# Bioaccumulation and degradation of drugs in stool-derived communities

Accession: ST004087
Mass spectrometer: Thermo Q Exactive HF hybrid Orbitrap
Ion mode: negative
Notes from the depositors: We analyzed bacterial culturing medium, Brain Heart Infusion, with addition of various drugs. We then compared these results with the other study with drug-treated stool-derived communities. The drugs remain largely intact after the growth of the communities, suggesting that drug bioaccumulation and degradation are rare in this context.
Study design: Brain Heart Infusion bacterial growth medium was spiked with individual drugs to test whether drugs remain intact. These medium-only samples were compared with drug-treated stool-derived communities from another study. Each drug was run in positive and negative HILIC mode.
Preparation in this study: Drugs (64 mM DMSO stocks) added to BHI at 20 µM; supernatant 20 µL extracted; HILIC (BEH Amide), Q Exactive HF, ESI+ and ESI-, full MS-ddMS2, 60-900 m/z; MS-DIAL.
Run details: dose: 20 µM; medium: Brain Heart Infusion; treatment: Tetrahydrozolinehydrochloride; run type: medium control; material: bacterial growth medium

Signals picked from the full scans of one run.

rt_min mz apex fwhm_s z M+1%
1.04 299.016 2.0e5 7 - -
1.04 333.018 2.0e5 7 - -
1.04 214.072 1.8e5 7 - -
1.04 104.936 1.7e5 5 - -
1.05 185.006 3.0e5 5 - -
1.05 236.088 3.0e5 5 - -
1.05 412.122 2.8e5 2 - -
1.05 114.055 2.1e5 7 - -
1.05 130.059 1.8e5 5 - -
1.05 231.012 7.1e5 8 - -
1.05 345.094 6.1e5 4 - -
1.05 131.090 5.6e5 8 - -
1.05 152.035 5.5e5 5 - -
1.05 165.022 4.9e5 12 - -
1.05 258.031 3.3e5 6 - -
1.05 99.010 2.6e5 2 - -
1.05 179.997 2.0e5 3 - -
1.05 333.130 1.8e5 4 - -
1.06 409.246 1.1e6 18 1 31
1.06 472.230 4.8e5 6 - -
1.06 209.069 3.7e5 6 - -
1.06 115.039 3.0e5 5 - -
1.06 301.012 1.7e5 4 - -
1.07 354.204 1.4e6 15 1 22
1.07 343.151 1.3e6 7 - -
1.07 390.180 4.1e5 7 - -
1.07 426.244 2.8e5 7 - -
1.07 92.995 2.5e5 6 - -
1.07 80.964 2.5e5 5 - -
1.07 71.013 2.5e5 5 - -
1.07 146.027 1.7e5 5 - -
1.07 161.081 1.6e5 6 - -
1.07 147.098 1.3e5 7 - -
1.08 226.072 1.1e6 5 - -
1.08 399.189 9.1e5 4 1 20
1.08 215.103 5.6e5 8 - -
1.08 269.034 2.6e5 11 - -
1.08 89.039 1.0e6 3 - -
1.08 501.200 7.1e5 3 1 23
1.08 181.098 5.6e5 6 - -
1.08 274.120 4.0e5 9 - -
1.08 227.067 2.6e5 4 - -
1.08 453.163 2.4e5 3 - -
1.09 425.241 1.0e6 11 - -
1.09 470.172 5.4e5 4 - -
1.09 226.085 4.8e5 5 - -
1.09 273.073 4.3e5 6 - -
1.09 365.097 3.4e5 4 - -
1.09 466.231 2.2e5 3 - -
1.09 153.066 2.0e5 5 - -
1.09 271.021 1.3e5 10 - -
1.10 154.980 3.3e5 10 - -
1.10 261.065 2.8e5 3 - -
1.10 315.120 2.6e5 4 - -
1.10 473.166 2.3e5 4 - -
1.10 344.155 1.9e5 4 - -
1.10 356.048 1.9e5 4 - -
1.10 507.153 1.8e5 3 - -
1.10 319.039 1.4e5 3 - -
1.10 267.010 1.2e5 8 - -
1.10 397.033 3.5e5 5 - -
1.10 240.017 2.1e5 4 - -
1.10 566.284 2.0e5 4 - -
1.10 243.045 1.3e5 5 - -
1.10 339.009 1.3e5 6 - -
1.11 212.104 6.8e5 7 - -
1.11 128.931 6.5e5 8 - -
1.11 293.076 3.3e5 4 - -
1.11 325.013 3.2e5 6 - -
1.11 355.020 2.0e5 7 - -
1.11 428.167 1.9e5 4 - -
1.11 207.008 1.6e5 8 - -
1.11 279.018 1.5e5 8 - -
1.11 503.215 1.5e5 2 - -
1.11 438.200 1.4e5 5 - -
1.12 165.066 3.7e5 5 - -
1.12 137.035 1.8e5 8 - -
1.12 535.187 1.6e5 4 - -
1.12 181.071 1.4e5 4 - -
1.12 101.024 6.9e5 8 - -
1.12 519.159 6.7e5 4 1 33
1.12 189.040 1.4e5 8 - -
1.13 117.043 1.0e6 3 - -
1.13 82.953 9.2e5 2 - -
1.13 202.108 8.0e5 6 1 11
1.13 225.153 5.1e5 3 - -
1.13 225.145 2.1e5 4 - -
1.13 272.162 1.8e5 6 - -
1.13 475.181 1.6e5 4 - -
1.13 105.018 1.3e5 4 - -
1.14 147.029 1.3e6 7 - -
1.14 148.062 8.9e5 6 - -
1.14 472.188 2.1e5 4 - -
1.14 320.099 2.0e5 8 - -
1.14 143.034 1.8e5 9 - -
1.14 487.187 1.3e6 4 1 31
1.14 179.038 3.1e5 10 - -
1.14 167.082 2.0e5 4 - -
1.14 424.150 1.3e5 18 - -
1.15 455.215 1.2e6 4 1 23
1.15 317.135 1.7e5 5 - -
1.15 295.052 1.7e5 5 - -
1.15 189.059 1.6e5 9 - -
1.15 509.169 1.6e5 3 - -
1.15 265.068 1.3e5 5 - -
1.15 367.112 1.3e5 5 - -
1.16 174.077 1.3e6 4 1 9
1.16 327.029 3.1e5 6 - -
1.16 228.100 2.4e5 6 - -
1.16 263.080 2.4e5 7 - -
1.16 238.049 2.2e5 7 - -
1.16 568.299 1.7e5 5 - -
1.16 378.162 1.5e5 10 - -
1.17 196.072 2.3e5 6 - -
1.17 477.197 1.4e5 5 - -
1.17 350.148 1.4e5 9 - -
1.17 89.008 5.9e5 7 - -
1.17 227.042 4.5e5 4 - -
1.17 186.077 2.2e5 10 - -
1.18 168.066 1.1e6 6 1 11
1.18 290.034 3.2e5 6 - -
1.18 316.065 2.8e5 5 - -
1.18 248.078 2.1e5 5 - -
1.18 502.231 2.0e5 10 - -
1.18 201.051 1.9e5 7 - -
1.19 175.061 5.8e5 10 - -
1.19 230.067 4.8e5 6 1 12
1.19 169.061 1.9e5 5 - -
1.19 273.146 1.7e5 7 - -
1.19 376.165 5.4e5 16 1 23
1.19 160.841 2.0e5 12 - -
1.19 403.184 1.9e5 12 - -
1.19 157.011 1.7e5 8 - -
1.19 256.119 1.6e5 12 - -
1.19 164.035 1.6e5 11 - -
1.20 211.072 1.3e6 6 - -
1.20 130.050 9.2e5 2 - -
1.20 296.125 1.9e5 9 - -
1.21 203.997 4.6e5 7 - -
1.21 258.092 3.4e5 7 - -
1.21 171.946 2.7e5 18 - -
1.21 229.083 1.7e5 9 - -
1.21 185.056 1.3e5 7 - -
1.22 204.041 1.0e6 6 1 13
1.22 213.124 7.1e5 11 - -
1.22 182.093 3.7e5 7 - -
1.22 310.097 2.7e5 8 - -
1.22 160.051 1.6e5 6 - -
1.23 80.916 1.0e6 2 - -
1.23 78.918 9.4e5 2 - -
1.23 61.987 5.7e5 5 - -
1.23 326.111 1.6e5 7 - -
1.24 226.120 4.4e5 10 - -
1.24 239.077 1.4e5 5 - -
1.24 223.072 1.3e5 8 - -
1.25 113.024 2.9e5 12 - -
1.25 131.034 2.4e5 6 - -
1.26 149.045 5.0e5 5 - -
1.26 195.051 3.3e5 5 - -
1.26 206.013 1.9e5 11 - -
1.26 145.050 1.9e5 21 - -
1.26 317.948 1.3e5 4 - -
1.26 185.022 1.3e5 8 - -
1.26 299.115 1.2e6 9 1 15
1.26 229.119 6.9e5 9 - -
1.26 320.125 5.5e5 8 1 18
1.26 345.121 4.7e5 9 1 22
1.26 311.044 2.4e5 5 - -
1.26 354.046 2.3e5 5 - -
1.26 280.104 1.6e5 5 - -
1.26 454.181 1.6e5 17 - -
1.27 61.987 5.9e5 2 - -
1.27 341.191 3.9e5 16 - -
1.27 206.789 2.7e5 11 - -
1.27 307.030 2.2e5 10 - -
1.27 356.044 2.1e5 5 - -
1.27 204.791 1.8e5 11 - -
1.27 130.044 1.8e5 5 - -
1.27 301.769 1.3e5 9 - -
1.28 208.080 2.9e5 7 - -
1.28 227.166 2.8e5 11 - -
1.28 224.988 2.7e5 4 - -
1.28 200.056 1.3e5 10 - -
1.29 309.046 2.2e5 7 - -
1.29 259.055 1.7e5 4 - -
1.29 270.073 1.4e5 7 - -
1.29 137.024 1.3e5 32 - -
1.29 226.986 3.1e5 4 - -
1.29 338.136 2.1e5 4 - -
1.29 321.071 1.9e5 8 - -
1.29 333.083 1.8e5 8 - -
1.29 405.178 1.8e5 5 - -
1.30 287.004 6.6e5 6 - -
1.30 373.173 3.0e5 4 - -
1.30 276.120 2.8e5 3 - -
1.30 227.039 2.5e5 11 - -
1.31 396.096 3.9e5 8 - -
1.31 435.188 3.3e5 5 - -
1.31 358.162 3.2e5 5 - -
1.31 261.109 1.7e5 4 - -
